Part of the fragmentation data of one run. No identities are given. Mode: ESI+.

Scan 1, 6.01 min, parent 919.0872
- 159.0903=100.0
- 129.1008=77.8
- 120.0791=54.4
- 136.0739=32.3
- 260.1379=26.9
- 130.0640=25.8
- 233.0916=23.7
- 187.0855=22.0
- 170.0571=20.9
- 275.2061=20.3
- 288.1321=19.8
- 249.1236=19.0
- 202.0795=17.3
- 244.0916=16.6

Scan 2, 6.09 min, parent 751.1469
- 159.0896=100.0
- 120.0789=96.2
- 136.0731=92.4
- 129.1017=87.1
- 171.0678=40.0
- 130.0638=38.7
- 260.1396=34.4
- 167.0772=32.7
- 201.1203=31.8
- 102.0526=29.8
- 129.0545=29.8
- 170.0600=29.8
- 231.1109=29.6
- 513.6059=28.4

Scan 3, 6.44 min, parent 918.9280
- 129.1008=100.0
- 120.0798=68.9
- 159.0901=64.8
- 215.1398=48.6
- 244.0885=45.6
- 103.0530=38.7
- 330.0715=32.6
- 183.1471=32.2
- 267.1419=32.0
- 215.1030=31.5
- 213.1564=28.3
- 261.1552=28.3
- 845.4609=25.7
- 201.1286=25.0

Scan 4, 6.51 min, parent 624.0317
- 622.0286=100.0
- 540.0054=13.3
- 477.9881=5.4
- 558.0146=4.7
- 475.9909=3.3
- 393.9695=3.3
- 455.9858=2.6
- 624.0328=2.3
- 413.9744=2.0

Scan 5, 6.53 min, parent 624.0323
- 622.0289=100.0
- 540.0047=13.0
- 477.9877=6.3
- 558.0154=3.9
- 393.9692=3.4
- 475.9930=3.1
- 624.0350=2.9
- 541.0074=2.7
- 413.9745=2.3
- 455.9853=2.3
- 415.9699=2.1

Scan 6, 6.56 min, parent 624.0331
- 622.0286=100.0
- 540.0045=13.4
- 477.9869=5.2
- 558.0153=4.2
- 393.9693=3.8
- 475.9911=3.3
- 413.9745=2.8
- 455.9851=2.7
- 415.9701=2.4

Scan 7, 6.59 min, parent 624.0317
- 622.0288=100.0
- 540.0045=13.0
- 477.9881=5.6
- 558.0142=5.1
- 475.9915=3.7
- 393.9690=3.2
- 415.9716=2.7
- 413.9754=2.3
- 455.9851=2.2
- 624.0340=2.2
- 331.9511=2.1
- 541.0067=2.1

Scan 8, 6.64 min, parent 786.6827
- 120.0793=100.0
- 129.1009=79.2
- 187.1423=34.9
- 216.0957=32.9
- 716.9446=32.9
- 215.1364=32.5
- 136.0735=24.8
- 159.0745=23.5
- 716.4418=22.2
- 205.0996=20.8
- 187.0694=20.2
- 286.1357=19.6
- 356.1458=18.2
- 242.1481=18.1

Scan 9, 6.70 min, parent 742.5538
- 120.0795=100.0
- 129.1005=79.1
- 716.4468=25.4
- 227.1006=25.1
- 187.1429=25.0
- 215.1381=19.6
- 201.1207=18.9
- 242.1466=18.9
- 216.0975=18.5
- 102.0536=17.6
- 136.0737=17.4
- 187.0707=17.3
- 573.8734=16.7
- 716.9462=15.8

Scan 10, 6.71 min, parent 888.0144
- 120.0797=100.0
- 129.1009=83.6
- 136.0749=31.2
- 157.0969=31.2
- 716.4421=31.2
- 173.1256=30.5
- 716.9432=29.7
- 244.1072=26.6
- 187.0711=26.4
- 215.1387=22.9
- 216.0957=22.5
- 130.0635=21.1
- 217.1337=20.0
- 824.0115=19.7

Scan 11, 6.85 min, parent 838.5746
- 129.1013=100.0
- 136.0734=78.2
- 120.0793=60.4
- 110.0690=55.8
- 283.1387=34.0
- 197.1273=31.6
- 159.0862=30.8
- 212.1015=30.4
- 157.1340=30.0
- 201.1177=29.6
- 217.0815=29.6
- 260.1443=27.0
- 157.0974=26.6
- 200.1384=26.0

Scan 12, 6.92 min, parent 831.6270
- 120.0791=100.0
- 129.1020=74.7
- 216.0961=50.8
- 215.1396=47.8
- 129.0641=45.8
- 187.1412=35.7
- 110.0697=34.3
- 136.0727=34.1
- 286.1398=34.1
- 716.4412=31.5
- 242.1461=29.5
- 186.1243=29.1
- 252.1403=26.5
- 712.3696=25.5

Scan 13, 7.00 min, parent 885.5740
- 120.0798=100.0
- 129.1001=73.2
- 242.1459=46.1
- 199.1441=37.4
- 225.1164=37.4
- 215.1387=36.7
- 143.1174=36.0
- 136.0746=35.2
- 244.0909=34.7
- 173.1251=34.3
- 199.1072=33.4
- 316.1597=29.9
- 155.1167=27.9
- 277.1135=27.9

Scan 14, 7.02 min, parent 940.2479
- 129.0999=100.0
- 120.0799=89.7
- 259.1036=76.6
- 716.9404=48.0
- 121.0843=38.7
- 157.0937=36.2
- 244.0885=34.9
- 823.5015=33.7
- 889.0266=33.7
- 249.1214=32.2
- 215.1359=30.7
- 186.1252=29.4
- 242.1467=28.9
- 136.0759=26.9

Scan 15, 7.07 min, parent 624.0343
- 622.0290=100.0
- 540.0052=14.3
- 477.9883=6.1
- 455.9842=4.0
- 393.9686=3.7
- 475.9925=3.6
- 558.0165=3.5
- 624.0315=2.9
- 413.9752=2.3
- 541.0076=2.2

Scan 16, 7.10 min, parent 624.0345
- 622.0287=100.0
- 540.0050=12.5
- 477.9878=5.4
- 558.0147=4.9
- 393.9689=3.8
- 475.9918=3.3
- 624.0308=3.0
- 455.9849=2.7
- 415.9707=2.5
- 541.0059=2.1

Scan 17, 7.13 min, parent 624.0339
- 622.0287=100.0
- 540.0043=13.5
- 477.9872=6.1
- 558.0153=4.9
- 475.9913=3.6
- 624.0299=3.3
- 393.9691=3.1
- 455.9845=2.6
- 413.9762=2.5
- 541.0078=2.2
- 331.9520=2.2

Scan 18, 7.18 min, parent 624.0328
- 622.0291=100.0
- 540.0050=12.4
- 477.9883=5.1
- 558.0146=4.5
- 475.9919=4.1
- 393.9687=3.4
- 624.0321=2.5
- 455.9840=2.4
- 413.9742=2.1
- 541.0082=2.1
- 415.9703=2.1

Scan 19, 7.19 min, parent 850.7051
- 129.0998=100.0
- 159.0902=50.6
- 136.0744=41.9
- 110.0719=36.9
- 120.0799=35.9
- 186.1250=32.4
- 217.1391=25.6
- 240.1339=25.0
- 312.1559=23.3
- 226.1156=22.1
- 138.0539=20.6
- 531.2925=20.1
- 132.0770=20.0
- 344.1877=19.5

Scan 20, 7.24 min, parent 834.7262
- 120.0782=100.0
- 136.0733=66.0
- 159.0898=60.0
- 129.1012=49.7
- 110.0713=43.2
- 249.1214=34.0
- 130.0644=32.3
- 115.0852=31.8
- 187.0673=31.0
- 104.0505=30.8
- 312.1721=28.8
- 183.1106=26.0
- 101.0685=25.0
- 197.1255=25.0

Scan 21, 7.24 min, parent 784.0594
- 129.1004=100.0
- 120.0785=79.1
- 136.0744=56.6
- 159.0885=40.0
- 187.1067=38.0
- 183.1495=37.7
- 226.1167=37.5
- 209.1012=37.0
- 126.0523=34.2
- 212.1009=33.4
- 110.0700=30.9
- 129.0659=30.3
- 351.1693=30.1
- 101.0705=29.3

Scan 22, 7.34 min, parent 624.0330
- 622.0289=100.0
- 540.0041=14.1
- 477.9877=6.1
- 558.0153=4.7
- 393.9690=4.3
- 455.9863=3.5
- 475.9905=3.5
- 624.0313=2.6
- 413.9761=2.5
- 331.9531=2.4
- 415.9704=2.2

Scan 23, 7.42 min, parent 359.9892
- 358.2251=100.0
- 342.1908=22.3
- 343.1993=11.6
- 222.1083=6.9
- 283.7778=6.6
- 99.9903=6.3
- 358.3183=6.3
- 264.8918=6.2
- 276.2735=6.0
- 115.9608=5.9
- 267.9742=5.8
- 265.9183=5.6
- 321.3768=5.4
- 276.8586=5.2

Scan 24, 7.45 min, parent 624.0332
- 622.0291=100.0
- 540.0050=11.4
- 477.9880=5.4
- 558.0147=3.9
- 393.9693=3.6
- 475.9919=3.3
- 624.0328=2.7
- 455.9862=2.6
- 413.9744=2.4
- 331.9533=2.3

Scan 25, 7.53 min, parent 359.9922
- 358.2244=100.0
- 342.1978=26.0
- 343.1995=16.3
- 237.1404=15.3
- 179.1049=12.4
- 271.0421=12.4
- 328.1691=11.1
- 107.9093=10.9
- 105.0337=10.7
- 334.2576=10.7
- 358.1324=10.4
- 196.8422=10.3
- 181.0228=10.1
- 162.0986=9.9

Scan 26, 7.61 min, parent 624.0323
- 622.0291=100.0
- 540.0050=11.9
- 477.9881=5.0
- 558.0159=4.6
- 393.9688=3.9
- 475.9918=2.6
- 413.9744=2.4
- 455.9846=2.3
- 624.0324=2.2
- 331.9523=2.0

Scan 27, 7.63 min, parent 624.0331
- 622.0292=100.0
- 540.0051=14.7
- 477.9881=6.0
- 558.0139=5.5
- 393.9687=5.0
- 455.9871=3.9
- 475.9916=3.4
- 413.9748=2.9
- 624.0328=2.6
- 331.9522=2.6
- 415.9709=2.2

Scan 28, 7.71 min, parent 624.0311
- 622.0291=100.0
- 540.0056=12.4
- 477.9882=5.2
- 558.0131=5.0
- 475.9918=3.8
- 455.9857=3.6
- 393.9706=3.6
- 624.0338=2.6
- 331.9532=2.4
- 413.9739=2.4
- 415.9709=2.2

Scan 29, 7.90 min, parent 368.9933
- 356.2077=100.0
- 357.2178=41.0
- 202.9802=16.3
- 204.9391=16.1
- 172.9886=15.9
- 225.0538=15.0
- 354.3801=15.0
- 141.0660=14.2
- 224.1124=13.7
- 235.1272=13.5
- 278.3059=13.5
- 156.8919=13.3
- 184.9566=13.3
- 264.9305=13.3

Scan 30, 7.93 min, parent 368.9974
- 356.2090=100.0
- 251.1522=64.8
- 287.9519=56.7
- 134.0996=56.1
- 115.9564=45.9
- 234.8590=45.9
- 288.9783=45.3
- 307.9986=45.3
- 317.7663=44.6
- 274.9204=43.2
- 221.9660=42.6
- 247.8374=42.6
- 323.2181=42.6
- 219.8624=41.9

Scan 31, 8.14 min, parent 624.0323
- 622.0289=100.0
- 540.0045=12.1
- 477.9883=5.1
- 558.0150=4.3
- 475.9915=3.5
- 415.9710=2.7
- 624.0317=2.7
- 393.9681=2.6
- 455.9868=2.5
- 413.9752=2.4
- 331.9522=2.2
- 541.0078=2.1

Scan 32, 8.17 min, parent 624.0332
- 622.0290=100.0
- 540.0048=13.2
- 477.9883=6.4
- 393.9702=4.4
- 558.0158=4.4
- 475.9929=3.2
- 455.9861=3.1
- 624.0322=2.4
- 415.9696=2.3
- 541.0065=2.2
- 331.9517=2.1
- 413.9742=2.1

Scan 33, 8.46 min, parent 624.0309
- 622.0285=100.0
- 540.0045=12.0
- 477.9873=5.3
- 558.0142=4.5
- 393.9697=3.6
- 475.9920=3.4
- 455.9860=3.0
- 331.9525=2.9
- 624.0334=2.2
- 413.9740=2.1
- 415.9707=2.1

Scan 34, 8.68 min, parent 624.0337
- 622.0289=100.0
- 540.0053=13.2
- 477.9880=5.3
- 558.0145=3.8
- 475.9910=3.6
- 393.9686=3.5
- 455.9870=3.3
- 413.9742=2.7
- 624.0352=2.6
- 415.9707=2.2

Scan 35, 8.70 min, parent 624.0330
- 622.0289=100.0
- 540.0043=13.0
- 477.9888=5.3
- 475.9924=4.2
- 558.0142=4.0
- 455.9884=3.0
- 624.0331=2.8
- 393.9688=2.6
- 413.9761=2.4

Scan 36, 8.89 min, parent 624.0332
- 622.0292=100.0
- 540.0051=12.3
- 477.9875=5.2
- 558.0134=4.5
- 393.9688=3.5
- 475.9911=3.5
- 455.9852=2.7
- 624.0322=2.6
- 413.9753=2.3

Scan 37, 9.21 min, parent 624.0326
- 622.0294=100.0
- 540.0057=12.3
- 477.9872=4.6
- 558.0162=3.4
- 475.9912=3.1
- 455.9856=2.6
- 393.9694=2.6
- 413.9756=2.1

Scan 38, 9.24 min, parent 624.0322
- 622.0294=100.0
- 540.0054=14.8
- 477.9882=5.6
- 558.0154=5.0
- 393.9697=3.9
- 475.9917=3.8
- 455.9865=3.1
- 415.9713=3.0
- 624.0306=2.7
- 331.9532=2.5
- 413.9749=2.4
- 541.0057=2.3

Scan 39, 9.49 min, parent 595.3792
- 595.3785=100.0
- 317.1154=15.7
- 301.1453=8.9
- 586.3041=8.4
- 263.0318=7.8
- 197.0849=7.6
- 196.9539=7.5
- 481.2298=7.0
- 457.7361=6.9
- 246.0635=6.8
- 239.1836=6.7
- 135.9338=6.3
- 374.7258=6.3
- 101.0566=6.2

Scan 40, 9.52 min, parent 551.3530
- 551.3548=100.0
- 439.7188=10.4
- 396.3549=9.3
- 155.0625=9.2
- 184.0766=9.1
- 427.7711=9.1
- 452.6849=9.1
- 412.4399=8.8
- 127.0363=8.5
- 481.7270=8.4
- 166.0120=8.3
- 202.0752=8.3
- 219.0117=8.0
- 262.8706=7.9

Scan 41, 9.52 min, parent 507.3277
- 507.3279=100.0
- 301.1350=13.4
- 243.1178=11.1
- 421.2151=8.6
- 298.1333=8.5
- 367.0789=8.5
- 128.0038=8.4
- 381.1873=8.4
- 249.1006=8.2
- 262.0494=8.2
- 424.1362=8.2
- 300.9890=8.0
- 409.7959=8.0
- 212.0054=7.9

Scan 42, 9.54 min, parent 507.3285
- 507.3268=100.0
- 232.0690=9.4
- 171.0647=7.8
- 462.1569=7.6
- 198.9872=7.0
- 301.0296=7.0
- 383.7335=6.8
- 460.1648=6.8
- 459.3322=6.5
- 261.0639=6.3
- 341.0479=6.1
- 275.0796=6.1
- 443.1475=6.1
- 419.1400=5.9

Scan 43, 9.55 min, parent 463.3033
- 463.3024=100.0
- 63.0201=10.3
- 219.0691=9.9
- 157.0241=9.8
- 232.0816=9.5
- 211.0368=9.4
- 383.7647=9.1
- 366.8712=9.0
- 153.9998=8.8
- 337.1568=8.8
- 391.7498=8.8
- 133.9341=8.6
- 195.9627=8.6
- 259.8978=8.6

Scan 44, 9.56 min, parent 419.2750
- 419.2748=100.0
- 386.7572=12.9
- 235.0287=11.2
- 191.0428=8.8
- 136.9903=8.5
- 126.9713=7.9
- 149.0232=7.9
- 158.9655=7.9
- 157.0266=7.8
- 245.7922=7.8
- 257.8764=7.8
- 308.1036=7.7
- 140.0833=7.6
- 112.0459=7.4

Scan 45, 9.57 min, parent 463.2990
- 463.3020=100.0
- 141.9552=12.8
- 424.1810=7.0
- 437.1504=6.5
- 298.9990=6.4
- 424.1460=6.4
- 393.4592=6.2
- 288.9819=5.9
- 229.2001=5.8
- 302.1645=5.8
- 262.7996=5.8
- 310.3119=5.8
- 170.0496=5.7
- 232.9501=5.6

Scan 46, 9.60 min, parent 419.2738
- 419.2748=100.0
- 193.0289=11.9
- 223.0396=11.9
- 361.2426=11.7
- 120.0440=11.2
- 133.9317=11.0
- 213.1152=11.0
- 282.9180=11.0
- 417.7410=11.0
- 322.3291=10.8
- 381.8860=10.6
- 240.9699=10.5
- 141.0850=10.3
- 293.1329=10.3

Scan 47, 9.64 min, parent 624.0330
- 622.0293=100.0
- 540.0045=12.2
- 477.9869=4.1
- 558.0156=4.1
- 393.9679=3.1
- 475.9916=3.0
- 624.0318=3.0
- 455.9852=2.8

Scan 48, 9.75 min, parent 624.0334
- 622.0284=100.0
- 540.0058=11.9
- 477.9873=5.0
- 558.0159=4.4
- 393.9689=3.6
- 475.9914=2.9
- 455.9851=2.9
- 624.0321=2.7
- 415.9706=2.4

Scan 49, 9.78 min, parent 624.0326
- 622.0284=100.0
- 540.0051=12.3
- 477.9869=4.6
- 558.0151=4.3
- 455.9845=3.3
- 475.9928=3.2
- 393.9687=3.1
- 624.0328=2.9
- 413.9736=2.3
- 331.9521=2.1

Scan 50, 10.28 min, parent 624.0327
- 622.0290=100.0
- 540.0048=14.5
- 477.9883=5.7
- 558.0154=3.9
- 455.9850=3.8
- 475.9930=3.6
- 624.0333=3.1
- 393.9699=3.1
- 351.9585=2.8
- 413.9761=2.7
- 415.9720=2.2
- 541.0063=2.1

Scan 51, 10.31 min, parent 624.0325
- 622.0289=100.0
- 540.0052=14.6
- 477.9871=6.5
- 558.0152=5.8
- 393.9688=4.3
- 455.9854=3.9
- 475.9926=3.4
- 624.0335=3.2
- 415.9714=2.9
- 331.9522=2.3
- 413.9745=2.2
- 541.0075=2.1

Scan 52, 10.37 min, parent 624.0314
- 622.0280=100.0
- 540.0035=12.7
- 477.9875=4.9
- 558.0143=3.9
- 393.9686=3.5
- 455.9852=2.5
- 475.9924=2.5
- 624.0334=2.2

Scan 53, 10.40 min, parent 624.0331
- 622.0286=100.0
- 540.0045=12.9
- 477.9872=6.0
- 475.9915=3.7
- 558.0152=3.7
- 393.9677=3.3
- 455.9858=3.2
- 624.0312=2.9
- 413.9764=2.6
- 415.9702=2.6
- 541.0076=2.6
- 331.9514=2.5

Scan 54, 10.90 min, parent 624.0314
- 622.0282=100.0
- 540.0040=14.9
- 477.9881=6.6
- 558.0136=5.0
- 475.9919=3.6
- 393.9684=3.6
- 331.9518=3.2
- 624.0319=3.0
- 455.9872=2.6
- 415.9711=2.3
- 541.0049=2.1

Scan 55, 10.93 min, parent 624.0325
- 622.0288=100.0
- 540.0049=12.5
- 477.9876=6.4
- 558.0159=5.2
- 393.9686=4.7
- 475.9898=3.3
- 624.0323=2.8
- 455.9860=2.7
- 331.9515=2.1

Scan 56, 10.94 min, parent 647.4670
- 647.4717=100.0
- 492.8461=11.6
- 238.9162=11.2
- 565.5153=10.8
- 158.9680=10.7
- 342.8528=10.5
- 343.2468=10.5
- 369.0676=9.9
- 389.2477=9.7
- 344.8433=9.6
- 495.2497=9.6
- 571.3067=9.6
- 371.1671=9.4
- 307.2285=9.2

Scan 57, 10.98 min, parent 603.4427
- 603.4434=100.0
- 126.0524=14.5
- 184.8866=13.1
- 424.8324=12.7
- 523.6390=12.0
- 280.1664=11.6
- 305.2421=11.5
- 267.0284=11.3
- 534.1030=11.1
- 335.1197=10.9
- 237.0977=10.6
- 391.0735=10.6
- 442.2902=10.6
- 152.0548=10.2

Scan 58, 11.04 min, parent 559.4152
- 559.4146=100.0
- 132.0817=13.1
- 272.9697=11.5
- 239.0575=11.1
- 423.9969=10.7
- 294.9771=10.6
- 164.9584=10.4
- 174.9526=10.4
- 277.1368=10.4
- 286.8907=10.4
- 413.3042=10.2
- 359.0471=10.0
- 543.3952=10.0
- 162.0126=9.8

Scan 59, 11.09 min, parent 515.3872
- 515.3857=100.0
- 264.2971=11.8
- 175.0184=11.4
- 124.9345=11.1
- 381.1911=10.5
- 358.9417=10.0
- 152.0499=9.6
- 199.0069=9.5
- 337.7630=9.5
- 136.0589=9.3
- 348.7079=9.3
- 401.1778=9.0
- 219.9924=8.7
- 300.7889=8.7

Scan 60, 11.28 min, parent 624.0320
- 622.0286=100.0
- 540.0051=11.6
- 558.0134=5.5
- 477.9867=5.0
- 393.9706=3.1
- 475.9919=2.8
- 455.9860=2.7
- 624.0322=2.7

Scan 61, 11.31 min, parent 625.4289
- 622.0220=100.0
- 623.0255=43.2
- 540.0004=14.4
- 541.0001=7.0
- 558.0112=6.2
- 393.9648=5.7
- 477.9822=4.6
- 455.9818=4.3
- 415.9677=4.1
- 475.9876=4.0
- 331.9488=3.4
- 413.9728=3.1
- 310.1529=3.0
- 478.9824=2.9

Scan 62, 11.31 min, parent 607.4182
- 310.1535=100.0
- 311.1625=97.7
- 347.1844=87.9
- 329.1740=84.0
- 188.0104=59.3
- 212.0459=54.0
- 169.9993=48.6
- 142.0046=46.5
- 312.1659=42.8
- 198.0310=38.0
- 128.9905=37.3
- 141.9669=37.3
- 202.0245=36.8
- 184.0156=36.4

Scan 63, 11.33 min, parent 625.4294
- 622.0221=100.0
- 623.0244=43.1
- 540.0002=19.6
- 477.9818=8.8
- 558.0092=7.8
- 455.9825=6.4
- 541.0032=5.1
- 475.9890=5.1
- 331.9488=5.0
- 415.9664=4.7
- 413.9673=4.3
- 393.9649=4.0
- 559.0117=3.7
- 351.9521=3.0

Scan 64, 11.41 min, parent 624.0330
- 622.0291=100.0
- 540.0047=14.5
- 477.9886=7.8
- 475.9920=5.1
- 558.0146=4.6
- 393.9680=4.3
- 455.9867=3.5
- 624.0335=3.2
- 541.0066=2.4
- 413.9752=2.2
- 331.9534=2.1
- 415.9716=2.1

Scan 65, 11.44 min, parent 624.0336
- 622.0289=100.0
- 540.0040=14.3
- 477.9859=5.5
- 558.0157=5.5
- 475.9924=3.5
- 331.9517=3.3
- 393.9686=3.1
- 541.0078=2.9
- 455.9851=2.7
- 624.0323=2.5
- 413.9731=2.1

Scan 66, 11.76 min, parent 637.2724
- 581.2125=100.0
- 525.1542=48.3
- 393.0651=44.1
- 337.0050=42.1
- 637.2744=37.4
- 582.2154=36.8
- 469.0906=13.7
- 526.1577=12.4
- 147.1080=9.2
- 338.0085=8.9
- 239.0340=8.5
- 583.2166=7.9
- 394.0682=6.9
- 240.0338=4.5

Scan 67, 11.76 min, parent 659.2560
- 659.2535=100.0
- 129.9619=11.9
- 583.2217=11.3
- 308.1266=10.5
- 324.4015=10.4
- 113.9690=9.9
- 189.0362=9.5
- 242.9839=9.3
- 272.8156=9.2
- 645.7231=9.2
- 169.9923=9.0
- 378.1829=9.0
- 346.1793=8.7
- 413.7333=8.7

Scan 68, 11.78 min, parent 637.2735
- 581.2127=100.0
- 525.1517=48.6
- 393.0641=44.9
- 582.2155=38.8
- 337.0059=35.6
- 637.2719=26.8
- 526.1555=13.5
- 147.1092=12.0
- 583.2171=10.5
- 469.0909=10.3
- 394.0689=8.3
- 227.0311=5.8
- 295.0944=4.9
- 338.0101=4.1

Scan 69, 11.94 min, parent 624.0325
- 622.0289=100.0
- 540.0045=14.2
- 477.9884=5.8
- 558.0156=4.9
- 475.9914=3.9
- 393.9686=3.9
- 624.0323=2.8
- 455.9873=2.7
- 331.9512=2.1
- 413.9756=2.0

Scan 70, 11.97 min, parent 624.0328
- 622.0286=100.0
- 540.0051=14.3
- 477.9864=6.3
- 558.0161=5.6
- 455.9857=4.6
- 475.9899=3.5
- 393.9690=3.4
- 331.9521=2.7
- 415.9704=2.6
- 541.0064=2.5
- 624.0334=2.5
- 413.9770=2.2

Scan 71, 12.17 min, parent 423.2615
- 170.9976=100.0
- 174.9930=89.3
- 173.0127=76.5
- 341.2046=74.1
- 158.9982=74.0
- 184.9908=63.9
- 189.0091=58.8
- 199.0050=56.6
- 185.0135=54.2
- 199.0305=53.5
- 359.2172=47.7
- 187.0294=45.3
- 176.9897=38.6
- 195.0706=35.1

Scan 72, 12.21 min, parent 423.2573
- 173.0114=100.0
- 170.9967=97.6
- 158.9984=80.6
- 185.0130=79.3
- 184.9879=71.4
- 174.9945=68.8
- 189.0081=66.0
- 199.0303=44.1
- 181.0547=43.2
- 359.2124=43.2
- 156.9797=42.8
- 143.0024=42.5
- 187.0059=42.2
- 341.2043=41.6

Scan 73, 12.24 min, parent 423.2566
- 174.9903=100.0
- 341.2005=63.6
- 158.9950=62.5
- 173.0124=61.9
- 359.2097=56.3
- 185.0135=52.5
- 189.0057=41.1
- 199.0014=41.0
- 187.0103=40.0
- 170.9965=39.6
- 184.9870=31.3
- 167.0380=27.9
- 187.0282=27.9
- 195.0689=27.7

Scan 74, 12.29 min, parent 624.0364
- 622.0339=100.0
- 540.0094=13.4
- 477.9923=6.1
- 558.0200=5.7
- 393.9716=3.6
- 455.9908=2.9
- 475.9944=2.9
- 624.0366=2.8
- 541.0118=2.7
- 413.9773=2.7
- 415.9740=2.6
- 331.9550=2.1

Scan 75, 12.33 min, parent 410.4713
- 410.4747=100.0
- 184.0741=19.2
- 214.2542=17.7
- 126.0151=16.6
- 95.0830=14.2
- 155.9780=14.2
- 264.2669=13.5
- 303.2087=13.1
- 185.0822=12.8
- 97.0981=12.6
- 289.1255=12.0
- 376.3187=11.8
- 177.0977=11.5
- 304.1405=11.5

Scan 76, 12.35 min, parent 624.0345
- 622.0302=100.0
- 540.0052=14.5
- 477.9883=6.0
- 475.9900=4.3
- 393.9687=4.3
- 558.0152=4.0
- 624.0330=3.9
- 455.9860=3.3
- 331.9530=3.1
- 413.9778=2.4
- 351.9550=2.1

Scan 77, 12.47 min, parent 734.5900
- 184.0776=100.0
- 185.0833=23.1
- 107.0530=11.5
- 668.4319=9.3
- 135.1161=8.8
- 277.9429=8.6
- 168.0514=8.1
- 131.0094=8.0
- 186.0831=8.0
- 390.9982=8.0
- 239.1904=7.7
- 470.1143=7.6
- 165.0244=7.5
- 397.1581=7.3

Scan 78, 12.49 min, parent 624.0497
- 622.0458=100.0
- 540.0198=12.3
- 478.0012=5.7
- 558.0304=3.3
- 393.9814=3.0
- 476.0065=3.0
- 455.9994=3.0
- 624.0500=2.6
- 413.9854=2.4
- 331.9597=2.4

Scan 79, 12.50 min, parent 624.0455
- 622.0418=100.0
- 540.0148=16.2
- 477.9974=5.1
- 393.9755=5.1
- 476.0020=4.4
- 558.0265=4.4
- 455.9962=3.2
- 624.0436=2.6
- 413.9852=2.4
- 415.9785=2.4
- 541.0196=2.2
- 331.9604=2.2

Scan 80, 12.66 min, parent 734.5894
- 184.0765=100.0
- 734.5863=12.3
- 374.1285=10.6
- 596.7344=9.7
- 476.8619=8.6
- 285.8190=8.5
- 289.9270=8.2
- 133.0903=8.0
- 102.0892=7.8
- 424.9590=7.8
- 182.0484=7.3
- 292.0089=7.2
- 167.1146=7.1
- 212.9762=7.1

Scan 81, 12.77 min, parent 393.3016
- 149.0244=100.0
- 167.0349=29.1
- 184.0734=26.1
- 393.2967=22.7
- 349.1907=16.2
- 189.0069=15.1
- 313.1657=15.1
- 181.0496=14.8
- 185.0096=14.8
- 170.9937=14.6
- 199.0022=14.6
- 174.9925=13.4
- 150.0286=12.8
- 118.9919=11.9

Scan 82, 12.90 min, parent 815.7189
- 184.0768=100.0
- 185.0791=15.0
- 629.5645=12.2
- 208.0029=8.6
- 125.0015=4.4
- 631.5703=3.4
- 633.5989=3.1
- 630.5679=2.8
- 634.5970=2.8
- 376.2966=2.3
- 151.1753=2.3
- 605.5601=2.2
- 632.5723=2.2
- 341.3081=2.2

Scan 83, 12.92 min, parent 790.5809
- 184.0774=100.0
- 605.5640=28.7
- 606.5692=14.4
- 185.0800=12.2
- 265.2590=5.1
- 603.5472=4.3
- 607.5745=4.3
- 604.5478=3.3
- 341.3104=2.9
- 788.6411=2.7
- 155.0131=2.2
- 125.0030=2.1

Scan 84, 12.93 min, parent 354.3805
- 354.3827=100.0
- 284.3017=33.0
- 285.3018=18.8
- 185.0164=14.7
- 286.3064=12.1
- 217.8870=11.0
- 206.9452=10.2
- 230.1469=9.8
- 116.1121=9.3
- 309.9125=9.0
- 144.1407=8.9
- 116.9619=8.7
- 170.9814=8.7
- 145.1414=8.6

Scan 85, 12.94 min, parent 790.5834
- 184.0779=100.0
- 605.5673=36.3
- 606.5690=19.0
- 185.0801=7.8
- 788.6381=5.5
- 341.3116=5.2
- 603.5468=4.7
- 607.5782=3.9
- 352.2930=3.2
- 339.2984=3.2
- 109.1024=2.6
- 186.0851=2.6
- 247.2473=2.5
- 265.2605=2.3

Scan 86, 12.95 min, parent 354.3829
- 354.3818=100.0
- 115.9614=22.9
- 284.3032=18.7
- 175.1529=13.0
- 271.1424=13.0
- 254.8578=12.8
- 102.0928=12.4
- 230.1469=11.9
- 116.0610=11.7
- 185.0791=11.5
- 111.1185=11.2
- 265.2598=10.1
- 290.2600=10.1
- 328.8319=10.1

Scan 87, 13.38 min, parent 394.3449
- 394.3469=100.0
- 184.0715=24.3
- 264.2674=23.5
- 134.0979=14.9
- 174.9893=9.6
- 185.0053=8.3
- 156.9802=7.9
- 189.0047=7.0
- 137.1355=6.5
- 197.0584=6.2
- 126.9632=6.1
- 265.2743=6.1
- 322.2590=6.1
- 129.9937=6.0

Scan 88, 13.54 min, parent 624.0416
- 622.0374=100.0
- 540.0129=11.4
- 477.9942=7.0
- 558.0228=5.1
- 393.9739=3.8
- 624.0394=3.0
- 476.0006=2.9
- 455.9932=2.5
- 331.9577=2.5
- 541.0121=2.2
- 415.9759=2.1

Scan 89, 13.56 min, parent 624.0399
- 622.0346=100.0
- 540.0103=12.1
- 477.9919=7.0
- 393.9707=4.9
- 558.0201=4.5
- 455.9901=3.9
- 475.9970=2.8
- 541.0148=2.4
- 624.0394=2.2

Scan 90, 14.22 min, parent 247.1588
- 124.0829=100.0
- 148.0803=34.4
- 125.0870=26.2
- 149.0828=17.4
- 148.1015=12.0
- 177.1165=11.0
- 145.9611=9.1
- 107.0639=8.8
- 108.0621=8.8
- 176.0836=8.8
- 205.9916=8.6
- 206.1343=7.8
- 189.1036=7.3
- 218.8977=5.8

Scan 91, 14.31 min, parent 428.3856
- 428.3852=100.0
- 158.9608=13.6
- 161.0368=10.3
- 411.2460=8.7
- 343.1459=8.4
- 241.1264=7.8
- 162.9977=7.3
- 204.0515=7.1
- 256.0336=7.1
- 414.0666=7.1
- 350.1854=7.0
- 341.0612=6.9
- 418.7314=6.9
- 237.0538=6.7

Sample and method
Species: Homo sapiens
Instrument: maXis
Preparation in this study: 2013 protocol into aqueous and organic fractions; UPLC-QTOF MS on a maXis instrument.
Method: aqueous extract, maXis
Material: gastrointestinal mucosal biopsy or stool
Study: Human dataset
